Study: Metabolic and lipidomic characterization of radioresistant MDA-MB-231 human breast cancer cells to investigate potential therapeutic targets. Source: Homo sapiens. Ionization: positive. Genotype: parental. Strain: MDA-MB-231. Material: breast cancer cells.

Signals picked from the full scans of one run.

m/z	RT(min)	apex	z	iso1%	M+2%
1011.3	0.87	9.5e4	1	85	-
1011.7	0.87	9.1e4	-	-	-
759.0	0.87	3.5e4	-	-	-
801.8	0.88	5.1e4	-	-	-
595.2	0.88	3.4e4	-	-	-
578.7	0.88	3.3e4	1	51	-
1010.8	0.88	6.4e4	-	-	-
800.4	0.88	4.1e4	-	-	-
786.7	0.88	9.9e4	-	-	-
507.6	0.88	6.1e4	-	-	-
734.5	0.88	3.3e4	1	51	-
804.1	0.88	5.5e4	-	-	-
594.8	0.88	3.8e4	-	-	-
1012.7	0.89	8.0e4	1	43	-
507.7	0.89	4.2e4	-	-	-
746.5	0.89	3.2e4	1	59	-
787.3	0.89	8.1e4	-	-	-
592.8	0.89	3.4e4	-	-	-
608.8	0.89	3.2e4	-	-	-
609.1	0.89	3.1e4	-	-	-
820.2	0.89	3.3e4	-	-	-
801.5	0.89	6.3e4	-	-	-
800.3	0.89	4.2e4	-	-	-
819.9	0.89	3.9e4	-	-	-
1012.3	0.90	8.0e4	-	-	-
595.1	0.90	3.4e4	-	-	-
819.0	0.90	5.2e4	-	-	-
819.6	0.90	3.9e4	-	-	-
720.6	0.90	3.2e4	-	-	-
802.7	0.91	8.1e4	-	-	-
1011.2	0.91	9.2e4	-	-	-
761.6	0.91	5.3e4	-	-	-
746.5	0.91	3.2e4	1	68	-
733.1	0.91	3.8e4	-	-	-
610.7	0.92	3.6e4	-	-	-
733.5	0.92	3.2e4	-	-	-
1013.4	0.92	5.0e4	-	-	-
758.6	0.92	4.7e4	-	-	-
1011.5	0.93	1.1e5	-	-	-
820.2	0.93	3.2e4	-	-	-
786.8	0.93	7.7e4	-	-	-
818.8	0.93	5.0e4	-	-	-
818.5	0.93	4.1e4	-	-	-
1011.7	0.94	7.6e4	-	-	-
802.3	0.94	5.5e4	-	-	-
720.4	0.94	3.6e4	-	-	-
800.8	0.94	7.1e4	-	-	-
803.1	0.95	8.5e4	-	-	-
784.7	0.95	3.2e4	1	74	-
746.7	0.95	3.4e4	-	-	-
786.6	0.95	8.9e4	-	-	-
732.5	0.95	6.1e4	-	-	-
784.6	0.95	3.2e4	1	74	-
611.0	0.95	3.4e4	-	-	-
610.5	0.95	3.2e4	-	-	-
761.9	0.96	3.5e4	-	-	-
1013.2	0.97	4.4e4	-	-	-
1011.3	0.97	9.4e4	-	-	-
758.6	0.97	4.3e4	-	-	-
788.6	0.97	4.0e4	-	-	-
732.6	0.97	5.7e4	-	-	-
610.2	0.97	3.1e4	-	-	-
1013.3	0.97	4.6e4	-	-	-
1009.4	0.98	3.3e4	-	-	-
578.8	0.98	3.1e4	-	-	-
802.9	0.98	8.0e4	-	-	-
802.5	0.98	6.7e4	-	-	-
800.9	0.99	5.9e4	-	-	-
818.7	0.99	5.1e4	-	-	-
594.9	0.99	3.8e4	-	-	-
819.1	0.99	5.5e4	-	-	-
609.6	0.99	3.2e4	-	-	-
761.4	1.00	5.5e4	-	-	-
733.5	1.00	3.1e4	-	-	-
734.5	1.00	3.3e4	-	-	-
507.8	1.00	4.0e4	-	-	-
803.4	1.00	5.7e4	-	-	-
592.8	1.00	3.1e4	-	-	-
801.8	1.01	4.5e4	-	-	-
786.9	1.02	8.7e4	-	-	-
803.3	1.02	8.5e4	1	68	-
732.6	1.02	6.3e4	1	42	-
789.5	1.02	3.2e4	-	-	-
782.5	1.02	3.1e4	-	-	-
720.4	1.02	4.1e4	-	-	-
800.8	1.03	5.8e4	-	-	-
819.6	1.03	3.9e4	-	-	-
788.8	1.03	3.4e4	-	-	-
610.9	1.03	3.6e4	-	-	-
746.5	1.03	3.1e4	-	-	-
819.8	1.04	4.1e4	-	-	-
720.4	1.04	3.9e4	-	-	-
507.6	1.04	5.1e4	-	-	-
800.8	1.04	5.9e4	-	-	-
1010.9	1.05	7.4e4	-	-	-
788.6	1.05	4.1e4	1	63	-
761.6	1.05	4.6e4	-	-	-
1010.4	1.06	3.5e4	-	-	-
595.0	1.06	3.9e4	-	-	-
1012.3	1.06	7.5e4	-	-	-
610.6	1.06	3.1e4	-	-	-
802.6	1.07	7.3e4	-	-	-
608.7	1.07	3.4e4	-	-	-
786.1	1.07	4.5e4	-	-	-
818.2	1.07	3.6e4	-	-	-
1010.4	1.07	4.0e4	-	-	-
800.0	1.07	3.5e4	-	-	-
732.5	1.07	5.2e4	-	-	-
1011.9	1.08	7.6e4	-	-	-
1012.3	1.08	8.0e4	-	-	-
800.6	1.08	6.1e4	-	-	-
758.6	1.08	4.0e4	-	-	-
819.2	1.09	5.8e4	-	-	-
594.8	1.09	3.6e4	-	-	-
507.6	1.09	5.1e4	-	-	-
804.1	1.09	4.5e4	-	-	-
1010.6	1.09	3.5e4	-	-	-
761.7	1.10	4.8e4	-	-	-
788.8	1.10	3.8e4	-	-	-
760.0	1.10	3.1e4	-	-	-
819.6	1.10	3.6e4	-	-	-
787.1	1.10	8.3e4	-	-	-
818.9	1.10	5.1e4	-	-	-
578.6	1.11	3.1e4	-	-	-
1013.7	1.11	3.5e4	1	62	-
760.6	1.11	9.3e4	-	-	-
787.2	1.11	8.2e4	-	-	-
732.6	1.11	4.7e4	1	61	-
804.9	1.11	3.3e4	1	36	-
608.9	1.11	3.6e4	-	-	-
1010.8	1.12	5.0e4	-	-	-
760.5	1.12	8.9e4	-	-	-
800.3	1.12	3.2e4	-	-	-
1011.4	1.12	1.0e5	-	-	-
506.6	1.13	1.2e5	-	-	-
732.5	1.13	5.7e4	-	-	-
786.6	1.13	1.0e5	-	-	-
802.7	1.13	8.0e4	1	50	-
820.4	1.13	3.1e4	-	-	-
1012.6	1.13	7.5e4	-	-	-
789.0	1.14	4.2e4	-	-	-
760.6	1.14	9.3e4	1	62	-
609.0	1.14	3.8e4	-	-	-
734.6	1.14	3.3e4	-	-	-
507.7	1.15	4.9e4	-	-	-
820.2	1.15	3.7e4	-	-	-
1013.0	1.15	4.2e4	1	70	-
758.4	1.15	3.4e4	-	-	-
802.1	1.15	5.5e4	-	-	-
819.0	1.15	5.4e4	-	-	-
788.2	1.16	5.6e4	-	-	-
732.6	1.16	5.5e4	-	-	-
1012.3	1.16	6.9e4	-	-	-
801.0	1.16	6.3e4	-	-	-
800.1	1.16	3.2e4	-	-	-
786.0	1.16	3.7e4	-	-	-
761.8	1.16	5.1e4	-	-	-
594.5	1.16	3.1e4	-	-	-
804.1	1.16	5.0e4	-	-	-
732.9	1.16	3.8e4	-	-	-
1013.4	1.17	4.6e4	-	-	-
818.8	1.17	3.6e4	-	-	-
1013.2	1.17	4.6e4	-	-	-
819.3	1.18	5.2e4	-	-	-
593.1	1.18	3.1e4	-	-	-
787.8	1.18	4.9e4	-	-	-
801.0	1.18	6.6e4	-	-	-
802.3	1.18	5.8e4	-	-	-
761.5	1.19	5.2e4	-	-	-
720.4	1.19	3.9e4	-	-	-
787.6	1.19	6.9e4	1	71	-
1011.5	1.20	1.0e5	-	-	-
594.9	1.20	4.0e4	-	-	-
1009.6	1.20	3.5e4	-	-	-
804.5	1.20	4.6e4	-	-	-
610.9	1.20	3.6e4	-	-	-
803.1	1.21	8.5e4	-	-	-
803.7	1.21	5.9e4	-	-	-
734.6	1.21	3.3e4	-	-	-
760.6	1.21	1.1e5	1	45	-
1010.8	1.21	6.2e4	-	-	-
507.7	1.21	4.3e4	-	-	-
801.5	1.22	5.5e4	-	-	-
1011.6	1.22	9.3e4	-	-	-
788.0	1.22	5.6e4	1	64	-
732.6	1.22	5.1e4	1	58	-
784.7	1.22	3.6e4	-	-	-
784.4	1.22	3.2e4	-	-	-
609.0	1.22	3.2e4	-	-	-
803.3	1.22	7.2e4	-	-	-
758.7	1.22	3.6e4	-	-	-
1012.5	1.23	6.4e4	-	-	-
609.9	1.23	3.4e4	-	-	-
761.5	1.23	5.1e4	-	-	-
720.4	1.23	4.1e4	-	-	-
506.6	1.23	1.2e5	-	-	-
759.8	1.23	3.1e4	-	-	-
802.7	1.23	6.9e4	-	-	-
594.9	1.23	4.0e4	-	-	-
1009.2	1.24	3.1e4	-	-	-
718.4	1.24	3.3e4	1	47	-
819.7	1.24	3.4e4	-	-	-
801.1	1.24	6.5e4	-	-	-
785.9	1.24	3.4e4	-	-	-
507.6	1.25	4.7e4	-	-	-
800.1	1.25	3.4e4	-	-	-
1011.9	1.25	6.9e4	-	-	-
720.4	1.25	3.4e4	-	-	-
785.6	1.25	3.1e4	-	-	-
803.5	1.26	6.1e4	-	-	-
818.5	1.26	3.5e4	-	-	-
608.8	1.26	3.3e4	-	-	-
1012.3	1.26	7.8e4	-	-	-
760.6	1.26	9.3e4	1	72	-
762.0	1.26	3.2e4	-	-	-
592.9	1.26	3.1e4	-	-	-
802.0	1.26	5.5e4	-	-	-
818.9	1.26	5.1e4	1	75	-
758.2	1.26	3.4e4	-	-	-
1013.3	1.27	4.6e4	-	-	-
786.6	1.27	8.5e4	-	-	-
760.5	1.27	9.5e4	-	-	-
803.0	1.27	8.2e4	-	-	-
1011.9	1.27	6.4e4	-	-	-
789.1	1.28	3.3e4	-	-	-
746.6	1.28	3.2e4	-	-	-
788.7	1.28	4.2e4	-	-	-
818.5	1.28	4.9e4	-	-	-
507.6	1.29	4.9e4	-	-	-
819.3	1.29	4.9e4	-	-	-
762.0	1.29	3.9e4	-	-	-
787.1	1.29	7.9e4	-	-	-
732.5	1.29	5.6e4	1	54	-
610.9	1.29	3.3e4	-	-	-
1010.9	1.29	7.1e4	-	-	-
801.0	1.29	6.1e4	-	-	-
804.1	1.29	5.4e4	-	-	-
802.8	1.29	8.2e4	-	-	-
802.6	1.29	6.6e4	-	-	-
801.6	1.30	6.3e4	-	-	-
1011.6	1.30	8.6e4	-	-	-
786.1	1.30	5.8e4	-	-	-
595.1	1.30	3.7e4	-	-	-
761.2	1.31	5.4e4	-	-	-
563.2	1.31	3.1e4	-	-	-
1010.8	1.31	5.3e4	-	-	-
1013.1	1.31	3.4e4	-	-	-
578.9	1.31	3.3e4	1	50	-
820.2	1.31	4.1e4	-	-	-
1010.4	1.31	3.7e4	-	-	-
758.7	1.32	3.4e4	-	-	-
1011.3	1.32	1.0e5	-	-	-
760.5	1.32	8.5e4	-	-	-
788.1	1.32	6.9e4	-	-	-
804.2	1.32	4.3e4	-	-	-
760.0	1.32	3.7e4	-	-	-
787.2	1.32	7.4e4	1	72	-
758.7	1.32	3.5e4	-	-	-
801.4	1.32	5.8e4	-	-	-
786.6	1.32	9.1e4	-	-	-
802.2	1.33	5.7e4	-	-	-
803.0	1.33	7.5e4	-	-	-
506.6	1.33	1.1e5	1	41	-
760.6	1.33	9.3e4	-	-	-
786.9	1.33	9.0e4	-	-	-
1012.8	1.33	6.0e4	-	-	-
720.5	1.33	3.5e4	-	-	-
804.5	1.34	3.5e4	-	-	-
1012.5	1.34	7.0e4	-	-	-
786.0	1.34	3.9e4	-	-	-
734.8	1.34	3.3e4	-	-	-
788.7	1.35	4.9e4	-	-	-
800.4	1.35	4.7e4	-	-	-
1013.2	1.35	3.7e4	-	-	-
803.3	1.35	7.7e4	1	55	-
1010.8	1.35	5.7e4	-	-	-
593.0	1.35	3.6e4	-	-	-
613.4	1.41	4.7e4	1	59	-
609.2	1.41	4.0e4	-	-	-
615.3	1.41	3.8e4	1	54	-
631.1	1.41	3.4e4	1	53	-
595.4	1.41	3.2e4	1	51	-
593.2	1.41	3.1e4	-	-	-
613.1	1.41	4.5e4	1	56	-
614.8	1.41	4.3e4	1	53	-
612.8	1.41	3.6e4	-	-	-
822.8	1.41	3.5e4	-	-	-
608.9	1.41	3.5e4	-	-	-
610.5	1.41	3.4e4	-	-	-
615.1	1.41	3.8e4	1	44	-
595.1	1.41	3.3e4	1	48	-
1011.7	1.42	1.0e5	1	75	-
506.7	1.42	9.8e4	1	47	-
760.6	1.42	9.2e4	1	45	-
786.7	1.42	8.0e4	-	-	-
787.4	1.42	7.0e4	-	-	-
819.4	1.42	4.5e4	1	62	-
1011.0	1.42	8.9e4	-	-	-
732.6	1.42	5.4e4	-	-	-
819.9	1.42	3.5e4	-	-	-
1009.3	1.42	3.4e4	-	-	-
746.6	1.42	3.3e4	1	56	-
803.3	1.42	8.2e4	-	-	-
800.2	1.42	3.6e4	-	-	-
1013.2	1.44	4.6e4	1	81	-
611.0	1.44	4.1e4	-	-	-
805.3	1.44	3.2e4	-	-	-
802.3	1.44	5.9e4	-	-	-
1010.6	1.44	4.5e4	-	-	-
732.6	1.44	4.5e4	-	-	-
1011.4	1.45	1.0e5	-	-	-
802.8	1.45	7.6e4	1	66	-
801.5	1.45	4.9e4	-	-	-
1013.4	1.45	4.3e4	1	87	-
1012.0	1.47	8.1e4	-	-	-
804.0	1.47	7.5e4	1	60	-
787.8	1.47	6.0e4	1	61	-
507.7	1.47	5.8e4	-	-	-
787.4	1.47	5.5e4	1	67	-
819.5	1.47	4.7e4	1	55	-
762.2	1.47	4.1e4	-	-	-
823.8	1.47	3.4e4	-	-	-
760.0	1.47	3.1e4	-	-	-
1014.2	1.48	6.3e4	1	53	25
801.0	1.48	4.4e4	-	-	-
806.1	1.48	3.4e4	1	71	-
1010.7	1.48	3.3e4	-	-	-
758.4	1.48	3.2e4	-	-	-
762.2	1.49	4.3e4	1	69	-
805.8	1.49	3.5e4	-	-	-
804.3	1.49	3.3e4	-	-	-
806.6	1.49	3.2e4	1	64	-
760.7	1.50	6.6e4	1	51	-
803.5	1.50	5.4e4	1	72	-
803.9	1.50	5.4e4	1	72	-
789.8	1.50	3.2e4	-	-	-
761.2	1.50	7.5e4	-	-	-
507.5	1.50	6.7e4	1	44	-
733.4	1.50	4.6e4	-	-	-
1011.1	1.52	6.7e4	-	-	-
506.6	1.52	8.1e4	1	36	-
760.5	1.52	7.4e4	-	-	-
786.9	1.52	5.6e4	-	-	-
801.2	1.52	5.3e4	-	-	-
732.5	1.52	3.9e4	-	-	-
1012.9	1.52	8.8e4	-	-	-
805.2	1.52	4.3e4	-	-	-
788.9	1.52	3.9e4	-	-	-
789.6	1.52	3.8e4	-	-	-
789.2	1.52	3.8e4	-	-	-
762.7	1.52	3.8e4	1	69	-
789.9	1.53	3.3e4	1	66	-
806.5	1.53	3.1e4	-	-	-
806.2	1.54	3.3e4	1	73	-
805.9	1.54	3.2e4	-	-	-
732.6	1.54	5.0e4	1	61	-
819.2	1.54	3.8e4	1	81	-
506.7	1.55	1.2e5	-	-	-
1011.6	1.55	1.2e5	-	-	-
1011.3	1.55	1.1e5	-	-	-
803.4	1.55	7.9e4	-	-	-
786.7	1.55	7.8e4	1	67	-
760.5	1.55	7.7e4	-	-	-
787.1	1.55	6.2e4	1	59	-
804.1	1.55	6.1e4	-	-	-
801.0	1.55	6.0e4	-	-	-
800.6	1.55	5.9e4	1	75	-
802.3	1.55	5.8e4	-	-	-
819.0	1.55	4.2e4	1	73	-
818.6	1.55	4.2e4	1	73	-
820.2	1.55	3.8e4	-	-	-
1010.7	1.55	3.7e4	-	-	-
1009.5	1.55	3.4e4	-	-	-
758.8	1.55	3.3e4	-	-	-
784.6	1.55	3.1e4	-	-	-
760.7	1.55	8.7e4	-	-	-
1014.5	1.57	4.6e4	1	53	-
805.6	1.57	3.4e4	-	-	-
1011.4	1.58	9.3e4	-	-	-
787.5	1.58	7.3e4	-	-	-
732.7	1.58	4.9e4	-	-	-
1014.1	1.60	3.1e4	-	-	-
732.5	1.61	4.7e4	-	-	-
507.6	1.61	3.8e4	-	-	-
803.3	1.63	7.6e4	-	-	-
1013.0	1.63	7.2e4	1	70	-
762.9	1.63	3.2e4	-	-	-
733.6	1.64	3.2e4	-	-	-
1013.4	1.64	7.7e4	1	77	-
806.1	1.64	3.4e4	-	-	-
806.9	1.64	3.2e4	1	73	-
806.4	1.64	3.1e4	-	-	-
819.3	1.65	4.3e4	-	-	-
818.8	1.65	4.2e4	1	72	-
803.0	1.65	8.2e4	-	-	-
818.5	1.65	4.9e4	1	68	-
786.2	1.65	4.8e4	-	-	-
1011.5	1.65	1.3e5	1	70	-
506.6	1.65	1.1e5	-	-	-
732.7	1.65	6.3e4	-	-	-
